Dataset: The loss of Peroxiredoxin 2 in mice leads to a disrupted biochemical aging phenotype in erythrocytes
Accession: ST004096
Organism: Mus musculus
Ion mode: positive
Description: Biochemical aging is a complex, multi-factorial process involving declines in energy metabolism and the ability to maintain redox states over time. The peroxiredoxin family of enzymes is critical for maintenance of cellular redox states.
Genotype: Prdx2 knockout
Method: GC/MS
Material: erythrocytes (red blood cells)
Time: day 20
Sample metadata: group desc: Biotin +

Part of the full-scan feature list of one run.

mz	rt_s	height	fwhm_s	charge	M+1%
266.2	924	8.4e4	4	-	-
194.7	924	6.7e4	1	-	-
204.8	924	1.5e5	1	-	-
340.6	924	2.1e5	2	-	-
129.0	924	6.4e4	4	-	-
165.1	924	6.1e4	1	-	-
133.1	924	2.2e5	11	-	-
430.1	924	8.7e4	2	-	-
251.0	924	8.3e4	3	-	-
189.2	925	8.7e4	1	-	-
190.2	925	8.0e4	1	-	-
299.2	925	6.2e4	2	-	-
323.3	925	6.0e4	1	-	-
117.1	925	7.8e4	2	-	-
192.1	925	1.3e5	1	-	-
94.9	925	7.4e4	2	-	-
81.0	926	7.7e4	1	-	-
145.1	926	6.2e4	6	-	-
221.2	926	1.6e5	6	-	-
356.1	926	7.3e4	2	-	-
134.1	926	6.3e4	2	-	-
414.8	926	6.2e4	5	-	-
77.1	927	7.3e4	4	-	-
340.4	927	1.4e5	1	-	-
326.1	927	8.6e4	2	-	-
55.1	927	8.0e4	3	-	-
219.3	927	6.8e4	3	-	-
205.4	928	2.4e5	2	-	-
248.8	928	6.2e4	3	-	-
146.4	928	1.0e5	4	-	-
222.2	928	8.9e4	3	-	-
133.6	928	9.7e4	2	-	-
431.2	928	7.4e4	4	1	32
189.0	928	5.8e4	2	-	-
269.2	928	8.4e4	1	-	-
251.1	928	7.9e4	2	-	-
327.8	928	6.5e4	1	-	-
357.2	928	6.2e4	2	-	-
204.7	929	1.0e5	2	-	-
401.1	929	8.2e4	3	-	-
253.1	929	8.0e4	1	-	-
117.1	929	7.6e4	3	-	-
342.1	930	1.8e5	11	-	-
339.9	930	9.2e4	2	-	-
146.0	930	7.9e4	4	-	-
489.2	930	6.2e4	1	-	-
220.8	930	1.7e5	2	-	-
280.2	930	1.4e5	2	-	-
71.2	930	8.0e4	2	-	-
340.7	930	2.0e5	3	-	-
72.2	930	1.5e5	2	-	-
268.2	931	6.2e4	2	-	-
96.7	931	6.0e4	2	-	-
58.4	931	5.9e4	1	-	-
329.4	931	6.0e4	1	-	-
354.6	932	7.4e4	3	-	-
162.9	932	7.3e4	3	-	-
264.7	932	8.6e4	6	-	-
328.3	932	6.7e4	2	-	-
325.8	932	6.7e4	2	-	-
132.0	932	6.1e4	3	-	-
222.2	932	6.1e4	2	-	-
59.1	932	9.1e4	2	-	-
95.2	932	7.3e4	2	-	-
294.9	932	6.0e4	2	-	-
190.4	933	8.6e4	1	-	-
324.6	933	7.8e4	1	-	-
266.2	933	7.6e4	3	-	-
205.4	933	1.6e5	2	-	-
249.3	933	9.5e4	2	-	-
204.3	933	9.4e4	3	-	-
129.1	933	7.9e4	1	-	-
77.2	933	6.5e4	3	-	-
284.1	933	5.9e4	4	-	-
177.1	933	1.3e5	1	-	-
118.9	934	7.1e4	3	1	14
338.3	934	5.8e4	4	-	-
96.8	934	6.9e4	2	-	-
163.2	934	6.4e4	1	-	-
205.1	934	1.5e5	5	-	-
280.3	934	1.3e5	3	-	-
328.1	934	7.5e4	2	-	-
103.0	934	6.4e4	2	-	-
131.2	934	8.4e4	2	-	-
311.4	934	8.3e4	2	-	-
125.1	934	6.5e4	2	-	-
179.1	935	6.6e4	2	-	-
329.1	935	5.9e4	2	-	-
145.4	935	5.8e4	2	-	-
146.3	935	9.4e4	3	-	-
194.2	935	6.1e4	5	-	-
96.0	935	2.4e5	3	-	-
401.1	935	7.0e4	3	-	-
163.0	935	6.6e4	4	-	-
132.4	935	9.8e4	2	-	-
116.7	936	8.1e4	3	-	-
205.3	936	1.2e5	7	-	-
69.0	936	8.0e4	1	-	-
220.7	937	7.7e4	2	-	-
148.1	937	1.2e5	8	-	-
